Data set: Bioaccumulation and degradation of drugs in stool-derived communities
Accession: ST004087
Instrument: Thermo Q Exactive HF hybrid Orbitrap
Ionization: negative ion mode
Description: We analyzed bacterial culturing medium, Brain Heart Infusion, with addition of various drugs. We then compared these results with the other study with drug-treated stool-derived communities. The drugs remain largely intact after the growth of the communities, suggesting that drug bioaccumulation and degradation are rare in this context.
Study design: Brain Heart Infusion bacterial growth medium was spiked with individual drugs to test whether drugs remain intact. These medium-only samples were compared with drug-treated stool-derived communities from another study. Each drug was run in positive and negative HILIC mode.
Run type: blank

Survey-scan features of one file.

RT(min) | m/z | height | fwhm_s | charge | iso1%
3.40 | 307.9349 | 2.6e4 | 9 | - | -
3.40 | 310.8877 | 2.5e4 | 9 | - | -
3.40 | 305.0232 | 2.2e4 | 9 | - | -
3.40 | 342.8247 | 2.1e4 | 5 | - | -
3.40 | 250.1449 | 2.1e4 | 7 | - | -
3.41 | 357.9241 | 3.3e4 | 16 | - | -
3.41 | 186.8650 | 2.4e4 | 6 | - | -
3.42 | 190.9749 | 2.9e4 | 4 | - | -
3.42 | 289.0118 | 2.9e4 | 5 | - | -
3.42 | 172.8299 | 4.3e4 | 9 | - | -
3.42 | 355.0203 | 2.7e4 | 2 | - | -
3.42 | 156.9748 | 2.5e4 | 3 | - | -
3.42 | 331.0221 | 2.1e4 | 3 | - | -
3.44 | 191.0670 | 3.8e4 | 21 | - | -
3.44 | 333.0184 | 2.5e4 | 2 | - | -
3.44 | 191.0695 | 2.9e4 | 3 | - | -
3.45 | 111.0079 | 7.4e4 | 2 | - | -
3.45 | 335.0337 | 2.6e4 | 2 | - | -
3.45 | 123.0192 | 2.3e4 | 4 | - | -
3.45 | 380.9140 | 3.8e4 | 14 | - | -
3.45 | 310.9786 | 3.7e4 | 21 | - | -
3.45 | 152.9039 | 2.2e4 | 4 | - | -
3.45 | 305.2156 | 2.2e4 | 7 | - | -
3.45 | 280.9158 | 2.2e4 | 13 | - | -
3.46 | 226.9783 | 1.3e5 | 27 | - | -
3.46 | 130.9917 | 2.4e4 | 12 | - | -
3.46 | 130.9358 | 3.4e4 | 6 | - | -
3.46 | 190.9319 | 2.1e4 | 5 | - | -
3.47 | 112.9893 | 6.4e4 | 6 | - | -
3.47 | 273.9424 | 3.4e4 | 19 | - | -
3.47 | 190.9702 | 3.8e4 | 8 | - | -
3.47 | 173.9653 | 2.5e4 | 5 | - | -
3.47 | 222.9995 | 2.5e4 | 6 | - | -
3.47 | 178.9026 | 2.4e4 | 2 | - | -
3.47 | 292.8962 | 2.3e4 | 7 | - | -
3.48 | 199.8864 | 2.6e4 | 7 | - | -
3.49 | 143.0343 | 3.4e4 | 56 | - | -
3.49 | 80.9739 | 2.3e4 | 4 | - | -
3.50 | 290.8538 | 4.0e4 | 19 | - | -
3.50 | 169.0612 | 2.3e4 | 10 | - | -
3.50 | 111.0079 | 8.5e4 | 7 | - | -
3.50 | 175.9240 | 3.3e4 | 5 | - | -
3.50 | 68.9846 | 2.9e4 | 5 | - | -
3.51 | 226.9090 | 2.5e4 | 7 | - | -
3.51 | 310.8873 | 2.1e4 | 5 | - | -
3.51 | 92.9281 | 2.8e4 | 5 | - | -
3.51 | 162.8928 | 2.6e4 | 14 | - | -
3.51 | 85.9456 | 2.5e4 | 17 | - | -
3.51 | 144.8905 | 2.3e4 | 5 | - | -
3.52 | 157.9306 | 2.8e4 | 11 | - | -
3.52 | 69.0056 | 2.7e4 | 12 | - | -
3.52 | 247.0007 | 2.7e4 | 9 | - | -
3.52 | 269.0055 | 2.5e4 | 5 | - | -
3.52 | 190.0505 | 2.4e4 | 6 | - | -
3.52 | 387.0266 | 2.3e4 | 3 | - | -
3.52 | 333.0181 | 2.2e4 | 6 | - | -
3.52 | 267.8479 | 2.1e4 | 2 | - | -
3.52 | 241.9137 | 8.4e4 | 15 | - | -
3.52 | 103.9362 | 2.9e4 | 18 | - | -
3.52 | 257.0054 | 2.5e4 | 9 | - | -
3.52 | 148.9383 | 2.4e4 | 3 | - | -
3.52 | 162.9131 | 2.2e4 | 3 | - | -
3.53 | 276.9289 | 4.4e4 | 2 | - | -
3.53 | 390.8724 | 2.2e4 | 3 | - | -
3.53 | 406.8467 | 2.1e4 | 7 | - | -
3.53 | 140.9853 | 8.8e4 | 14 | - | -
3.53 | 172.9101 | 4.6e4 | 12 | - | -
3.53 | 321.0180 | 3.2e4 | 13 | - | -
3.53 | 151.0506 | 2.5e4 | 3 | - | -
3.54 | 254.8527 | 2.7e4 | 15 | - | -
3.54 | 211.9142 | 2.4e4 | 5 | - | -
3.54 | 305.2157 | 2.3e4 | 5 | - | -
3.54 | 115.8968 | 5.0e4 | 4 | - | -
3.54 | 130.0588 | 4.8e4 | 4 | - | -
3.54 | 101.9406 | 3.4e4 | 13 | - | -
3.54 | 124.9542 | 2.6e4 | 28 | - | -
3.54 | 129.0379 | 9.5e4 | 11 | - | -
3.54 | 119.9067 | 5.9e4 | 15 | - | -
3.54 | 198.9662 | 3.0e4 | 11 | - | -
3.55 | 172.9574 | 2.5e4 | 5 | - | -
3.55 | 169.9154 | 2.2e4 | 13 | - | -
3.55 | 325.1843 | 2.2e4 | 10 | - | -
3.55 | 192.8996 | 2.1e4 | 4 | - | -
3.56 | 358.8412 | 2.4e4 | 5 | - | -
3.56 | 97.9304 | 3.1e4 | 15 | - | -
3.56 | 123.0192 | 2.1e4 | 9 | - | -
3.57 | 171.9312 | 5.4e4 | 15 | - | -
3.57 | 307.9350 | 3.1e4 | 6 | - | -
3.57 | 157.0500 | 2.4e4 | 3 | - | -
3.57 | 147.9414 | 2.3e4 | 4 | - | -
3.57 | 151.0394 | 2.5e4 | 9 | - | -
3.58 | 190.0505 | 2.7e4 | 5 | - | -
3.58 | 349.8674 | 2.5e4 | 8 | - | -
3.58 | 378.9183 | 2.5e4 | 3 | - | -
3.58 | 94.9798 | 2.5e4 | 4 | - | -
3.59 | 388.8415 | 2.9e4 | 11 | - | -
3.59 | 191.0696 | 2.5e4 | 4 | - | -
3.59 | 149.0023 | 2.5e4 | 2 | - | -
3.59 | 233.8818 | 2.5e4 | 5 | - | -
3.59 | 141.0299 | 2.3e4 | 5 | - | -
